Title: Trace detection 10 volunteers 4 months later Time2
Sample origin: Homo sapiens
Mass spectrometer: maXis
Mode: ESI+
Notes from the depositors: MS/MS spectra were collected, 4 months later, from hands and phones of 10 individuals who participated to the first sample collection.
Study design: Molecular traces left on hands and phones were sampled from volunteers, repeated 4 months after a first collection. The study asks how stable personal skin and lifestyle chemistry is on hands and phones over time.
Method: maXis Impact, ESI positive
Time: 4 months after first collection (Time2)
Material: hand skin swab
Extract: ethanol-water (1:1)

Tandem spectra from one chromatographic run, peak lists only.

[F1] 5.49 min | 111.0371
88.0223 | 100.00 / 89.0048 | 31.86 / 91.0043 | 28.03 / 91.0271 | 37.35 / 94.1273 | 17.58 / 97.0281 | 35.16 / 100.0119 | 60.45 / 100.0311 | 58.25 / 100.9634 | 14.83 / 101.0049 | 15.38 / 101.0629 | 6.59 / 102.0276 | 30.76 / 105.9198 | 8.79 / 109.0145 | 71.44 / 109.0312 | 36.82 / 111.0353 | 34.06

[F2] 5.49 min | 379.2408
87.0479 | 20.97 / 103.0392 | 21.35 / 123.0791 | 21.35 / 159.1191 | 24.34 / 160.9596 | 23.22 / 164.1491 | 20.97 / 170.0715 | 19.85 / 183.1348 | 20.23 / 183.1725 | 19.47 / 214.9917 | 21.73 / 220.0487 | 20.23 / 251.0915 | 23.22 / 273.1358 | 23.60 / 320.8900 | 29.22 / 339.1026 | 21.35 / 349.1891 | 22.09 / 352.1781 | 20.59 / 361.2633 | 20.23 / 362.2172 | 20.97 / 363.2534 | 23.60 / 377.2200 | 34.84 / 379.2439 | 100.00

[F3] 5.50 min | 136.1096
106.0591 | 17.58 / 120.0836 | 7.42 / 121.0889 | 14.83 / 136.1112 | 100.00

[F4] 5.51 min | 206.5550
77.0383 | 14.62 / 95.0506 | 9.61 / 104.8960 | 12.45 / 105.0332 | 60.69 / 143.9654 | 10.05 / 160.9907 | 14.42 / 161.9913 | 10.92 / 162.9814 | 7.21 / 163.0772 | 9.83 / 163.1408 | 13.32 / 170.1102 | 8.95 / 177.0401 | 10.26 / 179.0032 | 52.20 / 186.0446 | 14.42 / 191.0038 | 9.61 / 194.7768 | 13.10 / 195.0485 | 100.00 / 197.0074 | 23.36 / 199.0609 | 12.66 / 200.0027 | 12.66 / 204.0541 | 53.08 / 205.0099 | 8.95

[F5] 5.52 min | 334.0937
83.0795 | 2.89 / 105.0332 | 25.61 / 107.0822 | 2.89 / 149.0583 | 48.54 / 150.0609 | 7.90 / 160.9913 | 11.24 / 161.1286 | 3.04 / 161.9951 | 5.30 / 178.9991 | 11.82 / 197.0115 | 9.37 / 215.0253 | 3.88 / 239.9558 | 3.19 / 244.1234 | 3.38 / 247.0239 | 3.14 / 267.0514 | 10.99 / 285.0579 | 3.49 / 289.7071 | 3.24 / 291.1588 | 3.14 / 295.1353 | 3.19 / 325.1483 | 3.19 / 326.1680 | 3.38 / 334.0958 | 100.00

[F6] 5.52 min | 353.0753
109.0997 | 65.00 / 152.1156 | 54.98 / 174.1286 | 40.99 / 184.1217 | 43.00 / 188.1375 | 51.01 / 239.0502 | 65.00 / 261.2169 | 51.99 / 291.1248 | 47.01 / 291.2029 | 52.99 / 307.1991 | 60.97 / 311.1327 | 60.97 / 312.1794 | 73.00 / 313.1818 | 43.00 / 319.2625 | 59.99 / 323.6587 | 62.00 / 326.9611 | 40.99 / 331.1852 | 100.00 / 333.1505 | 47.99 / 333.2420 | 57.97 / 338.2050 | 43.98 / 345.1098 | 65.98 / 351.2137 | 42.00

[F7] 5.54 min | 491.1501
105.0325 | 10.66 / 149.0585 | 11.25 / 160.9894 | 9.05 / 267.0554 | 5.52 / 334.0957 | 100.00 / 335.0948 | 24.11 / 336.0974 | 5.30 / 371.0790 | 4.98 / 475.1047 | 12.74

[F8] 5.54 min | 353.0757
95.0856 | 26.59 / 107.0473 | 31.79 / 137.1329 | 32.37 / 149.0531 | 28.32 / 196.0762 | 26.00 / 203.1336 | 32.96 / 209.0794 | 28.32 / 231.2197 | 31.79 / 249.1452 | 26.59 / 251.8805 | 25.44 / 276.0743 | 32.37 / 277.1037 | 36.99 / 285.0648 | 30.64 / 312.1480 | 26.59 / 313.1439 | 39.89 / 313.1791 | 28.32 / 326.1701 | 39.89 / 334.3003 | 32.96 / 337.2068 | 27.73 / 351.1840 | 56.05 / 351.2129 | 52.00 / 353.0779 | 100.00

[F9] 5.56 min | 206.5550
86.0573 | 20.00 / 105.0323 | 100.00 / 109.0956 | 14.06 / 125.9841 | 18.13 / 141.0906 | 18.43 / 143.9932 | 12.82 / 147.1157 | 17.81 / 150.1023 | 19.37 / 154.1229 | 18.13 / 160.9891 | 31.25 / 163.1512 | 15.31 / 171.1556 | 17.81 / 179.0027 | 14.69 / 185.0305 | 12.82 / 186.1720 | 11.88 / 188.1214 | 19.37 / 195.0048 | 16.87 / 195.0481 | 48.75 / 195.1438 | 17.19 / 197.0127 | 30.32 / 197.1200 | 20.94 / 204.0510 | 40.31

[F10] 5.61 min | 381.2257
103.0695 | 25.00 / 124.1167 | 26.73 / 145.1019 | 26.73 / 159.1139 | 24.13 / 181.0533 | 92.24 / 183.1730 | 51.71 / 184.1730 | 28.88 / 207.1126 | 24.13 / 241.2082 | 45.68 / 245.1501 | 25.44 / 251.1449 | 31.47 / 279.1879 | 27.15 / 281.1600 | 26.29 / 300.1759 | 27.15 / 311.6662 | 23.71 / 334.1836 | 28.03 / 361.1457 | 25.44 / 361.1952 | 27.15 / 367.0776 | 24.13 / 379.2094 | 55.18 / 379.2458 | 100.00 / 381.2312 | 24.13

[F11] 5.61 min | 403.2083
83.0904 | 20.92 / 85.0264 | 21.63 / 99.0382 | 24.46 / 123.1209 | 19.15 / 184.0974 | 20.92 / 203.0313 | 21.63 / 221.0471 | 82.62 / 224.0372 | 19.51 / 231.1136 | 18.44 / 231.1802 | 23.40 / 263.1956 | 18.80 / 276.1501 | 19.86 / 285.1654 | 21.63 / 308.6798 | 19.15 / 333.1671 | 22.69 / 338.7212 | 19.15 / 345.2466 | 18.44 / 361.1343 | 41.14 / 381.7298 | 24.82 / 382.1265 | 19.86 / 401.2495 | 100.00 / 403.2123 | 60.30

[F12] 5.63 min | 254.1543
85.0650 | 14.67 / 93.0702 | 16.21 / 95.0478 | 16.82 / 97.0989 | 21.72 / 128.0142 | 99.37 / 128.0813 | 15.60 / 129.9282 | 12.84 / 132.1151 | 13.45 / 137.0956 | 13.76 / 151.1084 | 20.18 / 153.0966 | 15.60 / 169.0607 | 23.24 / 180.1467 | 17.74 / 181.1364 | 12.84 / 183.1697 | 13.15 / 195.0964 | 14.37 / 217.1910 | 12.84 / 223.1116 | 18.35 / 224.1357 | 14.06 / 232.1193 | 14.06 / 233.9818 | 16.52 / 254.1564 | 100.00

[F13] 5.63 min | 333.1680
105.0408 | 9.58 / 149.0566 | 27.29 / 150.0558 | 12.59 / 159.1190 | 9.75 / 166.0799 | 11.35 / 185.0276 | 9.05 / 203.1279 | 10.46 / 214.0962 | 10.46 / 225.1140 | 10.64 / 227.1342 | 10.28 / 253.2135 | 100.00 / 254.2122 | 9.22 / 263.0956 | 10.82 / 271.2640 | 11.17 / 278.2776 | 10.11 / 290.1545 | 9.58 / 291.1589 | 10.99 / 303.1384 | 9.58 / 314.2957 | 9.75 / 314.6741 | 10.99 / 315.3276 | 10.11 / 331.1976 | 14.00

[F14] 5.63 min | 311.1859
81.0691 | 30.49 / 85.0991 | 100.00 / 86.1052 | 31.01 / 91.0499 | 31.01 / 113.1339 | 32.08 / 125.1009 | 29.42 / 141.1259 | 55.62 / 143.0047 | 49.73 / 151.1173 | 40.11 / 169.1953 | 36.35 / 171.1268 | 29.96 / 181.1578 | 31.01 / 195.0325 | 39.04 / 197.0164 | 31.01 / 211.1333 | 40.65 / 239.0811 | 32.62 / 253.1423 | 32.62 / 258.1381 | 29.42 / 258.1669 | 35.30 / 260.1116 | 32.62 / 291.0842 | 29.96 / 304.6754 | 34.23

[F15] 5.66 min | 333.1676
105.0308 | 16.99 / 109.0978 | 15.06 / 147.1182 | 16.66 / 149.0568 | 22.75 / 153.0574 | 14.10 / 159.0113 | 15.71 / 194.0529 | 16.35 / 227.2035 | 15.06 / 235.1709 | 15.06 / 247.0713 | 18.59 / 253.2126 | 100.00 / 254.2250 | 22.44 / 261.1466 | 22.75 / 267.1955 | 17.94 / 275.2056 | 14.75 / 300.1800 | 16.03 / 314.1453 | 23.07 / 314.1876 | 14.43 / 325.1526 | 18.91 / 326.1598 | 19.56 / 331.1931 | 19.87 / 333.1664 | 32.69

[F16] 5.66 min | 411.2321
143.0692 | 15.41 / 161.0683 | 15.66 / 201.1079 | 18.18 / 209.1861 | 14.90 / 240.1289 | 15.66 / 242.0944 | 14.90 / 242.9250 | 16.66 / 289.1389 | 15.41 / 299.2807 | 18.95 / 313.1407 | 15.15 / 350.3396 | 22.22 / 355.1583 | 26.76 / 372.2210 | 14.90 / 376.3239 | 20.96 / 393.3445 | 18.43 / 394.8918 | 15.15 / 396.3882 | 16.16 / 401.1494 | 15.15 / 402.1785 | 16.16 / 404.2086 | 14.65 / 409.2257 | 21.72 / 411.2333 | 100.00

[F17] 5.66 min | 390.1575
83.0851 | 32.32 / 101.0250 | 27.78 / 107.0845 | 31.81 / 115.1413 | 27.78 / 222.0996 | 31.32 / 227.0638 | 34.35 / 235.1862 | 30.30 / 241.1416 | 31.81 / 245.1168 | 33.33 / 261.1826 | 30.81 / 267.2346 | 37.89 / 287.1909 | 34.35 / 306.1967 | 32.84 / 337.1597 | 30.30 / 341.7137 | 31.81 / 349.1320 | 52.54 / 367.1465 | 100.00 / 368.6969 | 34.35 / 369.1909 | 54.05 / 371.2429 | 37.38 / 374.2165 | 35.86 / 388.2480 | 38.38

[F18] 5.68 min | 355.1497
95.0838 | 37.66 / 122.1076 | 35.71 / 142.9373 | 100.00 / 143.1241 | 47.42 / 166.0547 | 39.61 / 171.1038 | 38.97 / 177.1386 | 41.58 / 230.1230 | 34.42 / 263.2419 | 53.26 / 266.1494 | 40.92 / 275.2059 | 33.13 / 307.2000 | 33.13 / 311.2001 | 36.37 / 313.1813 | 75.97 / 314.1857 | 35.71 / 325.1402 | 33.13 / 331.1982 | 74.71 / 332.1918 | 36.37 / 333.1813 | 54.58 / 338.6821 | 42.21 / 348.1902 | 36.37 / 353.2667 | 37.03

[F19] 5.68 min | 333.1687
81.0711 | 24.66 / 99.0802 | 18.84 / 105.0370 | 22.61 / 141.0885 | 15.76 / 149.0583 | 20.20 / 167.1053 | 16.44 / 203.0518 | 20.20 / 217.1625 | 16.78 / 235.1743 | 14.38 / 251.2025 | 19.18 / 253.2160 | 100.00 / 254.2139 | 41.43 / 275.1300 | 15.76 / 275.2026 | 16.78 / 287.1561 | 20.54 / 288.8347 | 16.10 / 289.1392 | 28.42 / 313.1341 | 20.54 / 314.2127 | 20.89 / 316.9988 | 18.84 / 331.1464 | 17.81 / 333.1694 | 15.76

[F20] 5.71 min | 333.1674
81.9119 | 40.13 / 125.1012 | 48.59 / 125.1279 | 40.85 / 149.0582 | 73.23 / 150.0732 | 40.13 / 160.9851 | 29.57 / 177.1200 | 34.51 / 189.1139 | 33.09 / 195.1191 | 41.55 / 196.1351 | 29.57 / 227.1008 | 33.78 / 253.2109 | 100.00 / 254.2131 | 92.96 / 271.0582 | 35.20 / 277.1009 | 30.99 / 284.2872 | 33.78 / 290.2501 | 40.85 / 291.2003 | 47.17 / 296.2347 | 32.40 / 300.2009 | 43.65 / 314.1631 | 40.13 / 315.2965 | 38.72

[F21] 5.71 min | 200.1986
91.0520 | 14.51 / 98.9474 | 11.71 / 102.0941 | 10.54 / 115.9800 | 11.00 / 158.9663 | 14.05 / 176.9770 | 10.30 / 181.1529 | 14.99 / 187.1157 | 13.59 / 200.1990 | 100.00

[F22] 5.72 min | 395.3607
105.0653 | 4.12 / 142.9358 | 4.42 / 163.1435 | 5.09 / 195.1021 | 4.71 / 197.2005 | 23.06 / 198.1882 | 6.29 / 203.1734 | 4.27 / 206.1487 | 4.34 / 251.1357 | 4.57 / 287.1487 | 4.04 / 313.1792 | 4.42 / 325.1443 | 4.79 / 347.1595 | 5.62 / 352.3313 | 4.64 / 355.1505 | 18.26 / 356.1455 | 9.66 / 357.1469 | 12.88 / 364.1895 | 4.27 / 377.3509 | 14.29 / 378.3522 | 8.46 / 393.2657 | 6.51 / 395.3631 | 100.00

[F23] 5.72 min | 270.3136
90.0518 | 9.23 / 99.0760 | 10.94 / 105.0307 | 8.15 / 109.1060 | 12.45 / 111.0773 | 10.73 / 123.1210 | 7.51 / 155.1102 | 14.81 / 179.0346 | 9.01 / 182.0188 | 7.51 / 190.1248 | 12.66 / 195.1354 | 9.66 / 211.1392 | 14.38 / 213.0283 | 9.44 / 219.2097 | 8.15 / 236.1453 | 12.88 / 241.1042 | 10.30 / 247.0804 | 7.29 / 251.1546 | 12.66 / 251.2019 | 9.44 / 253.1947 | 13.73 / 259.1305 | 11.59 / 270.3146 | 100.00

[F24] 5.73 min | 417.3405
87.0405 | 12.59 / 173.0772 | 13.46 / 223.0644 | 11.92 / 233.0543 | 12.81 / 242.3048 | 12.59 / 246.1927 | 11.70 / 271.2183 | 11.48 / 315.1794 | 12.36 / 319.1846 | 13.90 / 356.2122 | 12.59 / 368.7118 | 15.01 / 371.2899 | 12.81 / 374.1391 | 13.90 / 393.2005 | 16.99 / 399.2458 | 23.18 / 412.2180 | 12.81 / 415.2486 | 12.81 / 415.2798 | 19.87 / 415.2958 | 12.81 / 415.3047 | 23.18 / 415.7167 | 12.81 / 417.3457 | 100.00

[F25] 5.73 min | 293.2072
99.0423 | 30.96 / 143.1190 | 32.91 / 151.1085 | 31.62 / 155.1067 | 34.84 / 158.9635 | 41.28 / 163.0774 | 29.69 / 197.1423 | 33.54 / 199.1313 | 37.43 / 203.1109 | 37.43 / 211.1392 | 39.99 / 220.1712 | 33.54 / 223.1358 | 42.58 / 229.1905 | 29.03 / 232.2043 | 28.39 / 251.1357 | 29.69 / 251.1577 | 49.02 / 253.1456 | 29.69 / 262.1346 | 29.69 / 265.1723 | 33.54 / 276.1934 | 32.91 / 277.1799 | 28.39 / 293.2084 | 100.00

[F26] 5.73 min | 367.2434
85.0962 | 59.62 / 97.0676 | 39.77 / 99.1176 | 37.35 / 113.1318 | 40.36 / 135.0873 | 42.16 / 199.0779 | 37.35 / 228.1011 | 35.55 / 235.1341 | 34.33 / 252.1680 | 36.74 / 289.2705 | 34.33 / 326.1300 | 36.13 / 326.1774 | 35.55 / 327.2079 | 55.42 / 330.8994 | 33.74 / 336.1442 | 33.74 / 347.1812 | 36.74 / 347.6722 | 38.55 / 351.2674 | 33.74 / 365.1314 | 37.35 / 365.2313 | 57.81 / 365.3336 | 32.52 / 367.2437 | 100.00

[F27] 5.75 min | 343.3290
95.0855 | 9.39 / 106.0529 | 9.09 / 111.1170 | 10.30 / 131.0876 | 8.64 / 147.1275 | 8.33 / 155.1051 | 8.48 / 200.1744 | 11.06 / 221.0919 | 10.76 / 234.1217 | 11.52 / 240.2305 | 14.25 / 251.2363 | 9.85 / 255.2372 | 11.36 / 282.2773 | 100.00 / 283.2813 | 32.74 / 286.0836 | 9.55 / 299.0666 | 8.79 / 305.1270 | 10.76 / 325.2252 | 8.64 / 326.3076 | 15.60 / 327.3210 | 9.09 / 334.1835 | 10.00 / 343.3316 | 35.30

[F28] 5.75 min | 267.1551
85.0998 | 14.38 / 89.0704 | 23.21 / 105.0081 | 13.07 / 149.0724 | 16.99 / 153.1162 | 16.66 / 211.0898 | 19.93 / 219.2049 | 12.74 / 220.1813 | 12.74 / 233.2029 | 14.71 / 237.1799 | 13.72 / 240.0976 | 14.38 / 241.1379 | 14.05 / 247.0989 | 12.42 / 249.1397 | 19.29 / 259.9253 | 8.50 / 265.1818 | 16.66 / 267.1570 | 100.00

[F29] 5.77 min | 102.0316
79.0163 | 80.76 / 82.9997 | 10.21 / 84.9714 | 14.11 / 88.0233 | 100.00 / 88.1151 | 8.41 / 92.0744 | 8.41 / 97.0067 | 21.92 / 97.0275 | 27.93

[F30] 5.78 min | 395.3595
80.9455 | 13.54 / 142.9330 | 13.76 / 148.1142 | 15.72 / 183.1751 | 12.66 / 197.1990 | 46.95 / 205.0242 | 13.76 / 221.1156 | 15.50 / 239.1427 | 12.88 / 265.2208 | 13.32 / 297.2343 | 20.30 / 313.2125 | 18.13 / 325.2254 | 12.45 / 331.2251 | 18.99 / 354.1677 | 14.20 / 357.1382 | 13.54 / 369.1678 | 12.23 / 375.2958 | 12.23 / 377.3462 | 24.23 / 378.3547 | 13.32 / 393.2078 | 17.03 / 393.2423 | 17.03 / 395.3639 | 100.00

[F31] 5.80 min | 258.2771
99.0818 | 5.27 / 109.0996 | 13.31 / 127.1437 | 5.90 / 141.1353 | 7.15 / 219.1578 | 7.15 / 228.1678 | 6.90 / 239.1949 | 5.65 / 240.2345 | 7.15 / 240.2682 | 10.41 / 241.0020 | 2.64 / 241.1905 | 2.01 / 241.2616 | 5.90 / 242.2797 | 7.15 / 250.2027 | 3.39 / 256.2990 | 6.02 / 258.2776 | 100.00

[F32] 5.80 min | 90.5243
79.0155 | 93.65 / 88.0224 | 100.00 / 89.0216 | 54.15

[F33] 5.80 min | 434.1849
147.1130 | 27.47 / 175.0832 | 30.64 / 177.1566 | 27.93 / 220.0780 | 36.47 / 223.1339 | 27.47 / 224.1415 | 32.42 / 243.1628 | 54.49 / 261.1700 | 46.39 / 313.2047 | 50.88 / 331.2132 | 68.90 / 332.2145 | 35.13 / 355.2780 | 86.04 / 356.2833 | 54.93 / 366.1439 | 29.27 / 367.1424 | 39.65 / 375.2352 | 33.33 / 393.1620 | 44.60 / 399.2812 | 29.27 / 411.1694 | 100.00 / 412.1826 | 33.79 / 414.6983 | 31.08 / 432.2608 | 50.00

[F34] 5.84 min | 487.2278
89.0602 | 5.23 / 133.0834 | 6.62 / 157.0996 | 4.21 / 222.9750 | 2.94 / 223.0139 | 2.82 / 239.1534 | 8.54 / 256.0386 | 2.78 / 313.2726 | 5.53 / 365.1518 | 6.88 / 401.1685 | 6.10 / 402.1717 | 2.90 / 407.3364 | 39.70 / 408.3387 | 9.33 / 409.3433 | 2.86 / 419.1804 | 3.65 / 420.1774 | 3.31 / 437.1910 | 3.92 / 442.1927 | 4.10 / 443.2065 | 3.76 / 450.2651 | 3.09 / 485.2879 | 4.33 / 487.2329 | 100.00

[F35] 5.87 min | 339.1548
105.9569 | 4.50 / 142.9369 | 22.63 / 144.9370 | 4.95 / 165.1250 | 5.56 / 169.0404 | 3.74 / 171.0830 | 5.03 / 172.1285 | 2.90 / 173.1195 | 3.58 / 177.1651 | 4.57 / 179.1069 | 4.04 / 209.1346 | 3.66 / 215.0589 | 4.27 / 227.0748 | 5.94 / 297.2050 | 7.32 / 303.7633 | 3.35 / 317.1831 | 4.72 / 320.1639 | 3.96 / 336.7655 | 3.20 / 337.1034 | 6.32 / 337.1930 | 3.05 / 337.2404 | 5.64 / 339.1588 | 100.00

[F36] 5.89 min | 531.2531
87.0814 | 3.07 / 97.1009 | 3.89 / 133.0847 | 3.50 / 177.1124 | 2.72 / 183.1403 | 2.85 / 205.1213 | 2.81 / 214.2246 | 2.64 / 235.1372 | 2.68 / 239.1470 | 2.64 / 283.1700 | 7.21 / 302.2834 | 2.76 / 359.2085 | 2.81 / 401.1700 | 3.76 / 408.2698 | 2.94 / 411.3079 | 3.85 / 412.3028 | 2.76 / 451.3053 | 7.39 / 451.3685 | 10.75 / 465.2103 | 4.49 / 469.3059 | 2.85 / 529.3220 | 4.84 / 531.2587 | 100.00

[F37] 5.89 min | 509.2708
93.0722 | 5.53 / 133.0815 | 6.18 / 159.1091 | 4.67 / 199.2128 | 5.32 / 200.1409 | 4.60 / 211.1306 | 4.10 / 254.1568 | 4.17 / 277.2264 | 4.74 / 290.1311 | 4.10 / 296.2925 | 5.10 / 297.2937 | 4.67 / 379.1450 | 4.96 / 425.1475 | 6.90 / 428.9477 | 5.03 / 429.3168 | 100.00 / 430.3193 | 19.69 / 431.3226 | 11.85 / 470.7341 | 4.38 / 507.3362 | 7.90

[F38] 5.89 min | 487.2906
89.0591 | 11.32 / 124.9942 | 14.07 / 133.0827 | 27.95 / 195.1077 | 11.66 / 222.9739 | 13.38 / 239.1468 | 18.01 / 240.1518 | 10.81 / 365.1444 | 13.56 / 383.2750 | 14.75 / 401.2408 | 11.50 / 407.3376 | 100.00 / 408.3380 | 47.70 / 409.3500 | 11.32 / 419.1774 | 18.71 / 420.1767 | 16.13 / 421.1784 | 15.95 / 424.1796 | 13.38 / 437.1903 | 15.10 / 442.1889 | 20.92 / 467.2516 | 12.18 / 471.3452 | 11.84 / 485.2868 | 14.58

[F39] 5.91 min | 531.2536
125.0941 | 3.28 / 133.0838 | 5.96 / 135.0940 | 3.58 / 167.1252 | 3.53 / 172.1121 | 3.33 / 237.1153 | 3.13 / 302.1235 | 3.43 / 339.2375 | 3.78 / 383.2747 | 3.78 / 407.3304 | 4.32 / 411.3065 | 5.07 / 451.3124 | 4.77 / 451.3603 | 21.06 / 452.3608 | 6.56 / 453.3056 | 3.18 / 487.2198 | 5.96 / 488.2383 | 5.22 / 522.2683 | 3.33 / 528.2314 | 3.68 / 529.2426 | 3.73 / 529.3163 | 8.05 / 531.2582 | 100.00

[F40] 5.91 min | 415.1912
136.9186 | 33.08 / 154.9305 | 43.58 / 200.1263 | 27.64 / 227.1248 | 22.96 / 253.1366 | 27.64 / 272.2906 | 25.29 / 272.8327 | 23.73 / 278.1477 | 23.35 / 301.1004 | 26.86 / 315.2458 | 21.79 / 333.1248 | 35.79 / 333.1386 | 21.79 / 333.1475 | 33.08 / 351.1564 | 37.35 / 352.1526 | 34.25 / 369.1576 | 100.00 / 370.1616 | 39.70 / 371.1540 | 53.32 / 372.1662 | 43.97 / 373.1459 | 24.90 / 387.1745 | 29.96 / 392.1846 | 43.19

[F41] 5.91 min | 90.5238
79.0186 | 69.34 / 81.5985 | 13.64 / 88.0217 | 100.00 / 90.5225 | 14.21

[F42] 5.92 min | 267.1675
85.0979 | 17.05 / 95.0466 | 18.21 / 95.0854 | 18.60 / 97.0674 | 18.99 / 98.9840 | 100.00 / 121.0975 | 26.73 / 123.1230 | 27.12 / 137.0930 | 29.08 / 141.1234 | 23.25 / 148.0462 | 22.86 / 151.0764 | 15.89 / 153.0250 | 11.63 / 153.0964 | 21.70 / 155.0469 | 94.19 / 160.0540 | 24.04 / 203.1758 | 29.47 / 209.1121 | 22.86 / 211.1102 | 25.98 / 249.1354 | 17.05 / 249.1709 | 18.21 / 251.2045 | 16.66 / 257.0677 | 14.34

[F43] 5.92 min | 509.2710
99.0401 | 4.43 / 117.0559 | 4.57 / 125.0985 | 4.78 / 131.0875 | 4.57 / 177.1082 | 5.27 / 217.1528 | 4.50 / 228.1458 | 4.43 / 243.1415 | 4.50 / 245.1504 | 4.50 / 254.9977 | 4.50 / 273.0991 | 4.50 / 283.1570 | 4.50 / 307.1569 | 4.43 / 325.2429 | 4.43 / 339.1618 | 5.13 / 380.2106 | 4.85 / 407.1978 | 4.99 / 429.3188 | 100.00 / 430.3180 | 18.27 / 431.3185 | 8.78 / 466.1755 | 4.64 / 507.3084 | 6.32

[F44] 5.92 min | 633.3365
143.1092 | 6.37 / 173.0926 | 7.45 / 245.1161 | 7.77 / 271.1456 | 7.01 / 305.1719 | 8.63 / 322.1634 | 6.69 / 331.1884 | 9.60 / 339.1559 | 100.00 / 340.1625 | 15.10 / 340.2721 | 7.34 / 357.1890 | 6.47 / 361.2166 | 7.66 / 484.2491 | 7.45 / 488.3658 | 6.69 / 492.3145 | 6.58 / 530.3818 | 7.45 / 577.3668 | 6.26 / 599.3575 | 7.55 / 601.3862 | 6.79 / 612.8364 | 6.90 / 630.3662 | 10.25 / 631.3541 | 16.61

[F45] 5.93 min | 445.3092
89.0592 | 2.38 / 118.0920 | 2.53 / 129.0585 | 2.72 / 163.1189 | 2.57 / 191.1855 | 2.15 / 201.0117 | 2.15 / 224.9230 | 2.38 / 227.1732 | 2.18 / 230.1557 | 2.53 / 252.1585 | 2.91 / 258.9991 | 2.22 / 265.0265 | 2.38 / 305.1516 | 2.57 / 340.6803 | 2.49 / 363.3140 | 12.56 / 366.1367 | 2.15 / 404.7524 | 2.18 / 430.3748 | 2.30 / 443.2025 | 6.02 / 443.2650 | 3.52 / 443.7890 | 2.80 / 445.3145 | 100.00

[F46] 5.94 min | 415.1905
89.0611 | 29.66 / 115.0856 | 29.17 / 136.9202 | 50.24 / 150.1251 | 32.06 / 151.1060 | 34.45 / 154.9350 | 91.85 / 175.9429 | 28.71 / 197.1339 | 30.15 / 228.1342 | 30.15 / 264.1945 | 27.76 / 269.1932 | 36.84 / 333.1417 | 51.17 / 351.1496 | 67.48 / 369.1603 | 100.00 / 370.1665 | 40.67 / 372.1695 | 40.19 / 387.1797 | 38.28 / 388.1754 | 39.23 / 391.1549 | 31.57 / 392.1825 | 39.23 / 394.2153 | 36.35 / 413.2684 | 44.97

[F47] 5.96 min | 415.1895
99.0463 | 24.71 / 100.0909 | 29.81 / 136.9216 | 61.18 / 146.9829 | 24.32 / 150.1240 | 26.27 / 154.9285 | 40.80 / 213.1452 | 32.54 / 246.1023 | 24.32 / 261.2430 | 30.59 / 271.1889 | 28.64 / 279.2382 | 25.49 / 307.2623 | 24.71 / 333.1410 | 74.51 / 351.1498 | 67.82 / 369.1635 | 100.00 / 370.1603 | 49.41 / 371.2002 | 28.25 / 373.1737 | 30.59 / 373.2352 | 23.54 / 373.7044 | 23.13 / 387.1681 | 45.48 / 388.1717 | 32.93

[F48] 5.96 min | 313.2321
106.0843 | 9.91 / 149.0620 | 24.52 / 151.0694 | 7.07 / 155.0484 | 11.55 / 158.8983 | 11.79 / 163.1080 | 11.79 / 173.1480 | 13.92 / 185.0711 | 9.20 / 211.1885 | 8.25 / 249.2167 | 13.21 / 267.1954 | 9.44 / 268.9257 | 8.25 / 279.2355 | 12.73 / 281.0804 | 8.73 / 293.1696 | 8.73 / 294.2065 | 11.55 / 296.1761 | 8.02 / 298.2794 | 11.55 / 311.1820 | 16.50 / 311.2627 | 11.55 / 311.6798 | 9.20 / 313.2315 | 100.00

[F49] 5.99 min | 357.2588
99.0839 | 13.27 / 107.0662 | 11.83 / 147.1133 | 28.98 / 179.1112 | 15.10 / 192.1362 | 13.46 / 195.2050 | 12.24 / 238.1498 | 14.70 / 245.2227 | 12.45 / 288.9120 | 10.61 / 293.9164 | 12.04 / 296.2934 | 65.28 / 297.2952 | 53.47 / 297.3487 | 11.22 / 311.3189 | 12.85 / 325.2473 | 13.27 / 335.1562 | 12.45 / 340.1334 | 11.22 / 340.1639 | 10.61 / 347.1802 | 11.63 / 355.1989 | 12.45 / 355.3671 | 39.18 / 357.2637 | 100.00

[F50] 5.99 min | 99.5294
79.0165 | 94.21 / 84.9146 | 42.03 / 88.0069 | 91.36 / 97.0286 | 100.00

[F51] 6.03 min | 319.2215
109.0977 | 20.37 / 139.1564 | 25.12 / 151.1086 | 33.64 / 155.1227 | 28.44 / 186.9985 | 12.32 / 197.2346 | 14.22 / 204.0993 | 25.12 / 217.1240 | 24.65 / 218.2340 | 24.65 / 220.9946 | 25.12 / 229.1515 | 22.28 / 239.0814 | 21.33 / 240.8850 | 17.54 / 263.0701 | 20.37 / 267.1694 | 26.54 / 279.2017 | 13.75 / 294.9444 | 13.27 / 302.2246 | 24.65 / 309.1526 | 38.38 / 317.2014 | 20.37 / 317.2924 | 13.75 / 319.2259 | 100.00

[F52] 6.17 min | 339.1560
110.1122 | 8.06 / 123.0745 | 11.00 / 129.1081 | 10.22 / 142.9362 | 58.54 / 149.0869 | 8.45 / 151.1181 | 10.61 / 167.0403 | 12.57 / 173.1084 | 13.35 / 178.1353 | 12.96 / 186.9246 | 9.63 / 193.0777 | 10.80 / 245.2252 | 9.43 / 259.1429 | 12.57 / 293.2849 | 9.63 / 296.2885 | 9.23 / 308.1274 | 12.57 / 310.1570 | 14.34 / 327.1517 | 9.43 / 337.1099 | 8.64 / 337.1961 | 8.06 / 337.2302 | 24.95 / 339.1571 | 100.00

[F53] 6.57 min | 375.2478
141.1616 | 1.82 / 158.9636 | 1.86 / 167.1179 | 2.38 / 170.1079 | 2.50 / 173.0833 | 1.90 / 191.0399 | 2.12 / 198.1077 | 2.12 / 227.1125 | 2.61 / 248.0764 | 2.31 / 249.1121 | 2.61 / 261.1594 | 2.76 / 285.1525 | 1.86 / 285.2466 | 1.86 / 315.1796 | 2.05 / 322.1143 | 2.16 / 322.1429 | 2.01 / 334.1696 | 2.24 / 344.2163 | 1.90 / 356.2049 | 2.38 / 373.2423 | 1.90 / 373.2776 | 2.50 / 375.2514 | 100.00

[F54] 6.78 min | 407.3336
89.0579 | 35.79 / 91.0745 | 18.04 / 109.0997 | 35.16 / 113.1275 | 17.43 / 133.0853 | 62.70 / 171.1242 | 17.74 / 177.1076 | 18.04 / 177.1381 | 19.26 / 205.1183 | 18.65 / 239.1491 | 56.88 / 257.2498 | 18.35 / 301.2563 | 17.43 / 307.1643 | 19.57 / 325.2652 | 27.83 / 335.2069 | 20.18 / 341.2680 | 44.34 / 341.3050 | 18.35 / 361.2669 | 15.91 / 371.2650 | 16.82 / 387.2246 | 18.35 / 405.2873 | 15.91 / 407.3293 | 100.00

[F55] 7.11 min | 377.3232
89.0596 | 59.52 / 97.0735 | 12.45 / 97.1018 | 10.58 / 98.0584 | 11.62 / 107.0689 | 10.58 / 112.8463 | 17.02 / 120.0805 | 12.24 / 130.8942 | 11.00 / 133.0862 | 86.08 / 148.1192 | 12.24 / 166.0851 | 20.54 / 177.1105 | 24.07 / 177.1409 | 15.77 / 183.2124 | 21.58 / 195.1245 | 100.00 / 227.2398 | 11.41 / 245.0606 | 10.79 / 246.1554 | 16.60 / 272.2701 | 13.28 / 334.2059 | 12.04 / 375.2488 | 11.21 / 377.3265 | 61.82

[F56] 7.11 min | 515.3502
133.0819 | 12.77 / 175.0519 | 12.77 / 188.1055 | 14.12 / 189.0452 | 12.57 / 219.2082 | 12.38 / 234.2286 | 12.96 / 287.1454 | 16.83 / 329.3031 | 13.73 / 347.2098 | 13.15 / 408.6700 | 14.32 / 417.2334 | 19.15 / 435.3696 | 16.05 / 444.3242 | 13.73 / 482.3108 | 100.00 / 482.8156 | 41.77 / 483.3185 | 20.51 / 485.3764 | 12.77 / 507.8479 | 13.73 / 512.3004 | 29.39 / 512.8099 | 22.24 / 513.3469 | 30.76 / 515.3534 | 94.58

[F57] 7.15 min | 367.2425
115.0343 | 2.34 / 116.9872 | 3.31 / 142.9380 | 2.52 / 167.0379 | 2.74 / 174.0184 | 2.38 / 201.1513 | 3.36 / 210.1310 | 2.47 / 212.1756 | 3.05 / 217.1179 | 2.43 / 250.2626 | 3.31 / 255.0457 | 2.38 / 303.1412 | 3.80 / 315.7172 | 2.65 / 319.1418 | 2.43 / 323.1558 | 2.87 / 324.2212 | 2.87 / 339.1775 | 2.43 / 344.1695 | 2.65 / 365.1352 | 4.20 / 365.2066 | 2.83 / 365.2673 | 11.93 / 367.2450 | 100.00

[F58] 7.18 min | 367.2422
86.0572 | 6.15 / 100.0251 | 6.96 / 142.9390 | 7.07 / 158.9899 | 6.61 / 160.9897 | 6.49 / 170.9888 | 6.15 / 175.0069 | 7.31 / 203.0938 | 6.38 / 207.0725 | 7.07 / 263.9226 | 6.73 / 285.1453 | 5.69 / 285.1957 | 7.31 / 293.2715 | 7.07 / 315.2321 | 6.84 / 324.2354 | 6.15 / 324.3286 | 8.59 / 327.2311 | 8.59 / 344.1769 | 9.75 / 365.1480 | 12.52 / 365.2141 | 7.19 / 365.2584 | 14.04 / 367.2461 | 100.00

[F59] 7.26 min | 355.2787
90.0598 | 3.37 / 95.0100 | 3.41 / 95.0837 | 2.82 / 96.9873 | 2.72 / 103.0333 | 2.33 / 109.0957 | 2.42 / 139.8640 | 2.97 / 166.0980 | 2.67 / 226.1876 | 2.92 / 237.1068 | 2.72 / 264.0912 | 2.72 / 293.2447 | 2.47 / 295.2794 | 2.57 / 303.2150 | 3.22 / 320.2631 | 2.67 / 324.1984 | 2.38 / 331.2292 | 2.42 / 331.3004 | 3.46 / 333.2171 | 2.47 / 337.2656 | 2.82 / 353.2641 | 11.28 / 355.2819 | 100.00

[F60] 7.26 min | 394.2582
102.0638 | 3.43 / 111.0732 | 2.81 / 124.0858 | 2.86 / 145.0950 | 2.62 / 166.0898 | 3.24 / 169.0997 | 2.72 / 188.1051 | 3.29 / 197.2346 | 2.19 / 228.1795 | 2.43 / 241.1955 | 2.43 / 285.1729 | 2.19 / 308.1456 | 2.29 / 314.6745 | 2.72 / 353.2572 | 2.62 / 354.2835 | 2.81 / 370.2423 | 2.86 / 383.7473 | 2.19 / 391.7577 | 3.00 / 392.1478 | 2.43 / 392.2542 | 2.72 / 392.3173 | 2.67 / 394.2622 | 100.00
